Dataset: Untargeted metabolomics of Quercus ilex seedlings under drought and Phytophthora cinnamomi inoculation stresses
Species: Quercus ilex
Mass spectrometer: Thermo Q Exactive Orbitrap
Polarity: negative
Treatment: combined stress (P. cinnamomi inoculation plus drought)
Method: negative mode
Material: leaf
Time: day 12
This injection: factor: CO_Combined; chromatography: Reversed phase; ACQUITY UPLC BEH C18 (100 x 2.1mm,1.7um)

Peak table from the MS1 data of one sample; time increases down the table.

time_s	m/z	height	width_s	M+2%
277	1013.101	8.2e5	3	-
278	447.151	7.3e6	3	4
278	541.192	6.8e6	3	-
278	587.198	2.1e6	3	-
278	363.166	1.1e6	3	-
278	535.086	8.6e5	3	-
278	285.134	8.5e5	2	-
278	435.093	7.6e5	3	-
278	429.140	4.3e6	3	-
278	431.119	1.6e6	3	-
278	499.161	1.1e6	4	-
278	449.203	9.1e5	3	-
279	728.136	8.1e5	4	-
279	451.219	1.6e6	3	-
279	584.106	1.2e6	3	-
279	323.033	7.8e5	3	-
280	467.083	1.0e6	3	-
280	391.101	1.4e6	3	-
280	361.111	1.0e6	3	-
280	425.015	9.2e5	3	-
280	313.056	7.6e5	3	-
280	363.120	9.6e5	3	-
280	543.193	2.4e6	6	-
280	935.080	1.5e6	3	-
280	547.086	1.3e6	3	9
280	517.096	8.8e5	3	-
280	481.099	7.8e5	3	-
281	397.135	6.8e6	3	4
281	325.093	4.7e6	3	-
281	533.187	3.2e6	3	-
281	910.078	1.6e6	5	-
281	351.129	1.3e6	3	-
281	569.114	1.3e6	2	-
281	399.036	1.2e6	3	-
281	189.077	1.1e6	3	-
281	865.198	3.1e6	10	-
281	223.061	2.7e6	3	-
281	872.081	1.9e6	4	-
281	181.051	1.5e6	3	-
281	709.078	1.3e6	3	-
281	341.087	1.1e6	3	-
281	361.093	2.1e6	3	-
282	501.183	6.8e6	3	5
282	382.114	5.3e6	3	3
282	435.129	4.4e6	3	-
282	323.041	1.6e6	3	-
282	471.172	1.4e6	3	-
282	107.050	1.4e6	3	-
282	371.098	7.0e6	3	3
282	379.161	3.0e6	3	-
282	477.138	1.8e6	3	-
282	481.135	1.3e6	3	-
282	493.154	1.3e6	3	-
282	471.151	8.2e5	5	-
282	463.182	3.5e6	3	4
282	441.082	2.3e6	3	-
283	78.959	1.8e6	2	-
283	834.073	3.4e6	3	-
283	451.218	1.4e6	3	-
283	784.076	1.2e6	3	-
283	475.146	9.4e5	3	-
283	845.063	7.9e5	3	-
283	87.290	7.9e5	3	-
283	796.075	3.1e6	3	-
283	591.187	2.0e6	3	10
283	373.150	1.1e6	3	-
283	87.233	9.4e5	3	-
283	338.096	8.6e5	3	-
284	285.134	7.3e6	3	-
284	527.065	2.5e6	3	-
284	431.119	1.2e6	3	-
284	393.177	2.0e6	3	-
284	239.129	9.5e5	3	-
284	584.106	1.7e6	2	-
285	543.193	3.1e6	2	6
285	225.077	1.2e6	2	-
285	689.150	9.8e5	3	-
285	627.229	2.8e6	2	10
285	157.050	2.2e6	3	-
285	78.959	2.1e6	3	-
285	577.134	1.8e6	4	6
285	555.172	8.5e5	3	-
285	385.056	1.7e6	3	-
286	261.134	6.9e6	3	-
286	329.088	2.7e6	3	-
286	219.124	8.9e5	3	-
287	523.145	5.5e6	3	6
287	409.060	2.8e6	3	4
287	947.078	1.8e6	3	-
287	985.076	1.2e6	3	-
287	729.146	1.9e6	4	-
287	552.047	1.5e6	2	-
287	652.133	1.2e6	4	-
287	533.187	8.8e5	4	-
287	436.088	8.6e5	3	-
287	513.172	8.4e6	2	5
287	401.145	7.6e6	3	3
287	397.135	1.1e6	3	-
287	173.045	8.9e5	4	-
287	399.093	1.3e6	3	-
